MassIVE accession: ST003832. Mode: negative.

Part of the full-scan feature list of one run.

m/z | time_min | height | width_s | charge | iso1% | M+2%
85.013 | 2.72 | 4.8e4 | 33 | - | - | -
134.048 | 2.72 | 4.0e4 | 68 | - | - | -
308.026 | 2.74 | 6.0e4 | 17 | - | - | -
112.004 | 2.75 | 5.1e4 | 36 | - | - | -
555.067 | 2.75 | 3.9e4 | 37 | 1 | 26 | -
121.030 | 2.77 | 4.1e5 | 85 | - | - | -
466.089 | 2.77 | 1.8e5 | 27 | - | - | -
957.206 | 2.77 | 1.4e5 | 30 | 1 | 35 | -
102.020 | 2.77 | 1.0e5 | 38 | - | - | -
103.004 | 2.77 | 5.9e4 | 6 | - | - | -
386.003 | 2.77 | 4.7e4 | 18 | - | - | -
130.015 | 2.77 | 4.1e4 | 78 | - | - | -
395.101 | 2.79 | 3.4e5 | 24 | 1 | 15 | 3
101.061 | 2.80 | 2.5e5 | 41 | - | - | -
394.105 | 2.80 | 9.9e4 | 20 | - | - | -
184.026 | 2.80 | 4.8e4 | 50 | - | - | -
925.177 | 2.80 | 4.6e4 | 14 | - | - | -
254.698 | 2.80 | 4.3e4 | 11 | - | - | -
186.041 | 2.82 | 1.2e5 | 48 | - | - | -
205.055 | 2.82 | 9.3e4 | 29 | - | - | -
309.010 | 2.84 | 7.9e4 | 24 | - | - | -
507.078 | 2.84 | 6.1e4 | 23 | - | - | -
168.031 | 2.85 | 5.5e4 | 59 | - | - | -
158.010 | 2.85 | 3.9e4 | 27 | - | - | -
418.081 | 2.87 | 1.9e5 | 14 | 1 | 15 | -
929.208 | 2.87 | 3.6e5 | 24 | 1 | 38 | 13
190.055 | 2.87 | 2.1e5 | 17 | - | - | -
928.212 | 2.87 | 1.6e5 | 24 | - | - | -
143.035 | 2.87 | 1.1e5 | 42 | - | - | -
393.086 | 2.87 | 7.7e4 | 17 | 1 | 19 | -
155.047 | 2.87 | 6.8e4 | 29 | - | - | -
423.066 | 2.87 | 4.9e4 | 17 | - | - | -
482.837 | 2.87 | 3.9e4 | 12 | - | - | -
419.065 | 2.90 | 4.1e5 | 36 | 1 | 15 | -
869.189 | 2.90 | 4.0e5 | 18 | 1 | 40 | 10
390.074 | 2.90 | 2.7e5 | 28 | - | - | -
897.183 | 2.90 | 2.5e5 | 20 | 1 | 27 | -
75.009 | 2.90 | 1.8e5 | 17 | - | - | -
445.078 | 2.90 | 1.4e5 | 22 | - | - | -
896.186 | 2.90 | 1.0e5 | 17 | - | - | -
418.069 | 2.90 | 8.8e4 | 39 | - | - | -
527.069 | 2.90 | 7.7e4 | 20 | 1 | 28 | -
157.015 | 2.90 | 7.5e4 | 23 | - | - | -
417.085 | 2.90 | 6.4e4 | 14 | - | - | -
945.184 | 2.90 | 5.4e4 | 15 | - | - | -
444.082 | 2.90 | 4.4e4 | 17 | - | - | -
837.163 | 2.90 | 4.4e4 | 15 | - | - | -
438.095 | 2.90 | 4.2e4 | 22 | - | - | -
885.162 | 2.90 | 4.1e4 | 11 | - | - | -
526.073 | 2.90 | 3.8e4 | 14 | - | - | -
439.091 | 2.93 | 1.3e5 | 30 | - | - | -
231.032 | 2.94 | 5.3e4 | 18 | - | - | -
426.104 | 2.94 | 3.7e4 | 21 | - | - | -
131.035 | 2.95 | 2.4e5 | 27 | - | - | -
868.192 | 2.95 | 1.8e5 | 18 | - | - | -
915.193 | 2.95 | 1.5e5 | 23 | 1 | 30 | -
367.089 | 2.95 | 1.2e5 | 20 | - | - | -
103.004 | 2.95 | 7.1e4 | 9 | - | - | -
548.107 | 2.97 | 4.5e4 | 21 | - | - | -
914.197 | 2.98 | 7.9e4 | 20 | - | - | -
186.114 | 2.98 | 4.2e4 | 18 | - | - | -
260.050 | 3.00 | 1.3e5 | 19 | - | - | -
353.050 | 3.02 | 1.6e5 | 21 | - | - | -
194.869 | 3.03 | 5.5e4 | 15 | - | - | -
214.833 | 3.03 | 5.0e4 | 23 | - | - | -
214.036 | 3.03 | 4.1e4 | 27 | - | - | -
123.902 | 3.05 | 1.8e5 | 41 | - | - | -
125.900 | 3.05 | 7.4e4 | 6 | - | - | -
223.799 | 3.05 | 5.4e4 | 3 | - | - | -
212.835 | 3.05 | 5.4e4 | 14 | - | - | -
107.934 | 3.05 | 5.2e4 | 27 | - | - | -
196.867 | 3.05 | 5.2e4 | 14 | - | - | -
183.078 | 3.05 | 4.3e4 | 27 | - | - | -
87.020 | 3.05 | 3.8e4 | 14 | - | - | -
174.013 | 3.05 | 3.7e4 | 50 | - | - | -
83.014 | 3.08 | 4.6e5 | 93 | - | - | -
187.025 | 3.08 | 4.4e5 | 32 | 1 | 9 | -
130.931 | 3.08 | 4.2e5 | 24 | - | - | -
114.936 | 3.08 | 2.2e5 | 23 | - | - | -
132.930 | 3.08 | 1.8e5 | 20 | - | - | -
116.935 | 3.08 | 1.1e5 | 27 | - | - | -
105.936 | 3.08 | 9.6e4 | 21 | - | - | -
100.041 | 3.08 | 3.8e4 | 53 | - | - | -
196.062 | 3.10 | 1.2e5 | 24 | - | - | -
379.053 | 3.10 | 8.7e4 | 32 | - | - | -
146.926 | 3.10 | 3.8e4 | 11 | - | - | -
244.047 | 3.12 | 3.1e5 | 20 | 1 | 13 | -
565.124 | 3.12 | 2.6e5 | 27 | - | - | -
469.119 | 3.12 | 4.2e4 | 15 | - | - | -
75.009 | 3.13 | 2.8e5 | 12 | - | - | -
176.039 | 3.13 | 6.6e4 | 23 | - | - | -
283.058 | 3.13 | 5.9e4 | 23 | - | - | -
125.900 | 3.15 | 6.8e4 | 8 | - | - | -
641.159 | 3.15 | 6.6e4 | 11 | 1 | 37 | -
134.865 | 3.15 | 6.0e4 | 15 | - | - | -
362.091 | 3.15 | 3.8e4 | 6 | - | - | -
238.073 | 3.17 | 2.6e5 | 17 | 1 | 15 | -
306.089 | 3.17 | 4.7e4 | 9 | - | - | -
174.041 | 3.18 | 3.0e5 | 24 | - | - | -
253.020 | 3.18 | 9.6e4 | 16 | - | - | -
